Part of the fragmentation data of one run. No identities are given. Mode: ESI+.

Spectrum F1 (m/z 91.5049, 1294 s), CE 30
52.0186  566
59.9306  119
79.9971  178
89.0024  999

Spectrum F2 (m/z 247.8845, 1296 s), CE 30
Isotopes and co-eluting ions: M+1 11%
107.9669  999
162.8887  33
162.9070  135
184.8885  57

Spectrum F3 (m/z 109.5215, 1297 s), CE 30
67.0544  147
67.9348  162
77.9991  971
86.0069  84
86.9931  188
87.0044  999
100.0249  143
105.0037  171

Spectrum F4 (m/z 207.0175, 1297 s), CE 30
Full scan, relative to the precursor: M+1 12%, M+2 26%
73.0282  176
104.9709  139
115.9636  999
165.9908  161
184.0028  194

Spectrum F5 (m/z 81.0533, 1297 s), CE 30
53.0390  10
54.0088  10
54.0341  89
54.0423  12
56.9651  609
70.0127  24
79.0180  28
79.0544  20
81.0533  999

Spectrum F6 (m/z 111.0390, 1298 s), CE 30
78.9992  178
88.0046  999
93.0024  11
97.0097  147
98.9618  17

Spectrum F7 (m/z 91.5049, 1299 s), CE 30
52.0186  534
59.9306  119
65.0260  54
79.9968  207
86.9411  51
89.0024  999

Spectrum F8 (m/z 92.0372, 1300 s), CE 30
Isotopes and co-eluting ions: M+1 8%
52.0185  983
59.9304  161
65.0259  76
66.0213  57
79.9970  151
89.0023  999
90.0010  161
92.0372  229

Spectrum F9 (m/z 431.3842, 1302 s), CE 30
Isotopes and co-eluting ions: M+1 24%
107.9669  999
124.9893  241
132.9911  258
227.8181  285
244.2894  272
395.7910  291

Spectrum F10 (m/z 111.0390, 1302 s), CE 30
69.9940  12
78.9993  211
88.0046  999
93.0023  13
97.0097  149
98.9618  16

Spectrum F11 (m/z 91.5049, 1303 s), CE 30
50.9086  33
52.0185  440
59.9304  93
65.0261  45
68.9706  37
72.8816  32
79.9968  191
88.0047  67
89.0023  999

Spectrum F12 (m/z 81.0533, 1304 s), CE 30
54.0342  197
56.9651  535
70.0128  20
79.0182  14
79.0545  18
81.0533  999

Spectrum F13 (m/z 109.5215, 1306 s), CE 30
51.9404  80
55.9206  81
67.0544  90
67.9349  122
68.9822  111
75.9921  71
77.9991  966
86.0081  95
86.9932  255
87.0044  999
88.9191  89
100.0246  137
105.0035  127

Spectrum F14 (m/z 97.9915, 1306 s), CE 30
56.9426  248
56.9651  659
63.0963  104
77.9991  231
81.0705  999
87.0048  135

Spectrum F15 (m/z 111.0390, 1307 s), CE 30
78.9993  193
88.0046  999
89.0024  12
93.0024  15
97.0098  141

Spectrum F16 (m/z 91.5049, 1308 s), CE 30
52.0186  518
59.9305  112
65.0262  68
79.9972  135
88.0044  53
89.0024  999

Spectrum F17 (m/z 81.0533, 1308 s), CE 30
53.0389  12
54.0341  118
56.9651  629
70.0125  27
79.0181  18
79.0542  22
81.0533  999

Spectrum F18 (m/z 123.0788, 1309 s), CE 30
81.0706  145
95.0495  335
100.0245  125
123.0807  999

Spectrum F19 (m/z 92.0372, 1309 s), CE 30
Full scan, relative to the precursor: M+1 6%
52.0185  997
59.9305  123
65.0260  91
79.9969  156
87.0685  46
89.0023  999
90.0013  96
92.0373  159

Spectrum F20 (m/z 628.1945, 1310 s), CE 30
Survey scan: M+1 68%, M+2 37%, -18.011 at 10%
73.0469  569
89.0603  83
91.0579  322
107.9670  149
217.8026  58
223.0639  547
225.0431  340
281.0523  123
282.9374  71
285.0100  454
299.0601  431
355.0704  999
355.1161  125
359.0300  211
371.1017  713
429.0879  176

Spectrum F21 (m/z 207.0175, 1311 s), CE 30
115.9642  999
125.0699  166
161.0993  168
165.9910  222
184.0025  183

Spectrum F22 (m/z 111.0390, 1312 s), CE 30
78.9993  183
88.0046  999
89.0022  10
93.0023  14
97.0097  154

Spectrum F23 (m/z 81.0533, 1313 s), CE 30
53.0389  13
54.0342  135
54.0423  20
56.9651  654
70.0125  27
75.0568  13
79.0183  22
79.0546  28
81.0533  999

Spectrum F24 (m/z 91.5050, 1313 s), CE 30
52.0186  428
52.9117  34
59.9305  99
65.0263  37
76.9950  34
77.0780  37
79.9970  194
89.0023  999

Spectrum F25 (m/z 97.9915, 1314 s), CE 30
56.9426  187
56.9650  431
64.0632  77
66.0474  78
72.9373  102
77.9986  88
78.8737  85
79.0549  106
81.0704  999
87.0041  82
90.9483  89

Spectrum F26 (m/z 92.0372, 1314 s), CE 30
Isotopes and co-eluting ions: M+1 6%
52.0185  999
59.9305  108
65.0261  94
79.9970  227
89.0023  735
90.0010  73
92.0372  205

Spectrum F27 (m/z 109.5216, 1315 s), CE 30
64.9901  83
67.9351  159
68.9822  96
77.0013  75
77.9991  999
86.9932  198
87.0044  913
96.0098  83
100.0245  114
105.0036  144

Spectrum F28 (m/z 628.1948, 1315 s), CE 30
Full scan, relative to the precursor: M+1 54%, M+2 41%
52.9372  27
73.0469  538
89.0603  28
91.0578  316
107.9668  56
149.0456  84
167.0556  69
223.0640  379
225.0429  272
227.0229  30
254.3211  35
266.9989  32
281.0498  121
283.0312  35
285.0099  427
297.0824  95
299.0626  394
324.9851  30
341.0192  61
355.0703  999
355.1205  39
359.0296  162
371.1017  749
373.0818  44
429.0894  222
445.1185  55

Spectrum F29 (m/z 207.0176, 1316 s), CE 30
73.0286  157
73.8859  160
115.9643  999
165.9903  237

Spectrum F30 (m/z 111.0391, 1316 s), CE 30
69.9938  15
78.9993  211
88.0047  999
93.0025  15
97.0098  137
98.9617  11

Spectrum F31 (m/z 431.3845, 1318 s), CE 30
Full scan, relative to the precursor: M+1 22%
107.9669  999
218.4506  351
256.9764  298
330.4568  274
343.6290  282

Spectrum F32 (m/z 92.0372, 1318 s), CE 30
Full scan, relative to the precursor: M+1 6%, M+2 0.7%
52.0186  999
59.9306  91
65.0263  79
66.0214  52
79.9969  194
89.0023  764
90.0010  109
92.0372  136

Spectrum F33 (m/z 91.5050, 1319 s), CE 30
52.0186  580
59.9305  101
65.0261  52
79.9970  166
89.0023  999

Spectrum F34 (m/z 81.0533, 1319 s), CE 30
54.0341  150
56.9651  600
70.0126  28
79.0181  29
79.0546  18
81.0533  999

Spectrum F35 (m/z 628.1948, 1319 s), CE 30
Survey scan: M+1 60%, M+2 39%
66.8812  21
73.0468  561
91.0578  315
107.9668  51
115.0573  24
125.9605  25
149.0452  59
167.0554  60
209.9196  24
223.0636  425
225.0433  263
266.9995  39
268.9776  26
281.0503  139
285.0099  560
297.0826  97
299.0617  372
321.1299  25
341.0179  39
355.0699  999
359.0284  181
371.1014  719
373.0813  55
429.0873  220
445.1198  72
602.9064  27

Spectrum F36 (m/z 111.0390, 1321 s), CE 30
69.9937  14
78.9993  242
88.0046  999
93.0026  13
97.0098  162
98.9617  12

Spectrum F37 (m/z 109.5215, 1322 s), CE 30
67.0544  244
74.9437  79
77.9992  999
78.0692  73
82.0143  101
86.9934  203
87.0044  931
100.0247  131
105.0034  184

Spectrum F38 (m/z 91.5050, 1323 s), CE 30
52.0186  644
59.9305  141
79.9970  193
88.0047  87
89.0024  999

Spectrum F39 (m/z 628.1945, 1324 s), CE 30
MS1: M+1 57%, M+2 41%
73.0468  503
91.0579  318
107.9668  51
167.0559  58
223.0638  422
225.0434  252
266.9993  62
278.7534  35
281.0516  100
285.0099  476
285.1212  29
297.0823  115
299.0607  291
341.0208  41
355.0696  999
359.0276  177
371.1011  657
429.0911  189
432.9950  38
445.1182  77

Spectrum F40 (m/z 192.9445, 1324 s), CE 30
95.0860  46
107.9669  999
135.1176  37
137.0964  110

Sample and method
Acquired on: Thermo Q Exactive Orbitrap
Study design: Mouse intestinal contents were profiled by untargeted metabolomics to see how enterotoxigenic Bacteroides fragilis and its toxin BFT change the gut metabolome.
Run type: pooled QC
Sample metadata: material: Feces; chromatography: Reversed phase; Thermo Hypersil GOLD aQ (100 x 2.1mm,1.9um)
Data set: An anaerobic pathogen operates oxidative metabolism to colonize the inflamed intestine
